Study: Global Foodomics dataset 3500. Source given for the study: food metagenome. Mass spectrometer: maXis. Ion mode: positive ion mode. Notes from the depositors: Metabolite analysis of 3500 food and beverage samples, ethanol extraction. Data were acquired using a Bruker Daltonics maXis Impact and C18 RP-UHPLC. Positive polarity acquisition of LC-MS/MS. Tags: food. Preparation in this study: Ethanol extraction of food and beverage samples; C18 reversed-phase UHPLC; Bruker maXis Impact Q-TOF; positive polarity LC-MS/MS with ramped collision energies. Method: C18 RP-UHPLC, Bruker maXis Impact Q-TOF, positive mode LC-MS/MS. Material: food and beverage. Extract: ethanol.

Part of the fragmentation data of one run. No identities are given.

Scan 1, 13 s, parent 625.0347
m/z|интенсивность %
622.0282|100.0
623.0314|17.9
540.0054|13.1
477.9897|6.0
558.0153|4.7
393.9675|2.5
475.9923|2.4
413.9778|2.2
541.0079|2.1

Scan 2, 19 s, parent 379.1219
m/z|интенсивность %
379.1214|100.0
217.0675|50.7
187.0575|20.2
220.0571|5.0
249.0599|4.5
191.0248|4.3
189.0107|4.2
247.0828|4.1
214.0591|4.0
198.0437|3.6
185.0424|3.5
162.0330|3.4
184.0485|3.3

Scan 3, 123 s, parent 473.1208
m/z|интенсивность %
315.0606|100.0
297.0514|68.8
84.9594|42.3
195.0858|22.5
279.0361|22.2
298.0510|12.7
316.0593|9.9
163.0380|8.7
283.0638|5.9
232.0737|5.8
287.0609|5.2

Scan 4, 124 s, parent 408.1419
m/z|интенсивность %
232.0720|100.0
241.0770|99.1
217.0694|46.1
320.1053|31.4
204.0625|25.0
195.0866|23.8
166.0451|23.0
194.0789|14.4
144.0364|13.3
223.0684|12.8
287.0657|12.4
175.0488|11.4
235.0809|10.9
210.0764|10.4
273.0511|9.8
269.0557|9.7
153.0412|9.6
201.0720|7.1

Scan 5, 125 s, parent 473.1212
m/z|интенсивность %
315.0602|100.0
297.0505|79.6
84.9591|55.2
195.0865|31.8
279.0401|20.1
316.0597|12.9
102.9690|10.1
298.0535|9.5
241.0763|7.6
120.9800|5.1
301.0753|4.4
163.0383|4.3
232.0746|4.3

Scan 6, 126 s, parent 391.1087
m/z|интенсивность %
195.0876|100.0
138.0652|20.5
196.0899|10.4

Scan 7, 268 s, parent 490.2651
m/z|интенсивность %
490.2646|100.0
147.0438|10.1
194.0904|9.8
329.1759|7.7
307.1740|6.8
308.1760|4.4
311.1707|3.8
213.1003|3.3
179.1167|3.3
216.1030|3.0

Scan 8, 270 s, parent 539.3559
m/z|интенсивность %
86.0959|100.0
296.1599|58.9
381.2502|48.2
409.2461|41.7
199.1793|23.7
268.1664|22.1
297.1630|14.4
410.2452|12.6
183.0793|11.3
227.1720|11.2
382.2530|10.3
131.1186|5.4
155.0821|4.8
200.1881|4.8
87.0989|4.3
269.1715|4.0
537.2052|3.5
536.2357|3.4

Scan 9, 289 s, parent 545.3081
m/z|интенсивность %
207.1129|100.0
226.1183|53.5
151.1226|18.9
339.2050|17.9
208.1163|17.0
227.1267|6.4
276.1289|5.3
260.1275|4.8
292.2045|4.8

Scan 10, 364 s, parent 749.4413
m/z|интенсивность %
749.4407|100.0
636.3605|11.8
637.3625|5.4

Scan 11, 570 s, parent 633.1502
m/z|интенсивность %
633.1493|100.0

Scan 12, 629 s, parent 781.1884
m/z|интенсивность %
781.1880|100.0

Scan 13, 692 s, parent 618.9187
m/z|интенсивность %
540.0062|100.0
558.0182|43.1
295.8951|35.0
477.9935|28.2
393.9724|26.2
616.5840|24.2
455.9888|24.0
615.5817|23.2
195.9695|21.8
413.9860|19.3
331.9464|18.7
475.9952|18.3

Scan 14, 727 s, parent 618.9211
m/z|интенсивность %
615.5781|100.0
616.5833|59.0
540.0049|49.7
477.9872|25.0
558.0141|14.6
415.9729|12.5
393.9735|12.0
90.9765|9.6
475.9968|9.3
237.9819|8.5
184.8907|7.7
368.9564|7.6

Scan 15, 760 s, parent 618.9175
m/z|интенсивность %
540.0051|100.0
477.9864|25.6
558.0207|25.0
615.5773|24.1
616.5839|18.8
386.9622|15.7
475.9973|15.0
237.9835|14.8
295.8949|14.6
351.9538|13.1

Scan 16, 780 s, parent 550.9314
m/z|интенсивность %
368.9535|100.0

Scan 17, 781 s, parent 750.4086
m/z|интенсивность %
709.3813|100.0
710.3860|58.6
711.3802|53.5
712.3872|21.8
436.9398|8.6
226.9492|8.1
317.8820|7.5
263.9583|5.8
368.9494|5.6
295.8990|5.2
408.9431|4.8
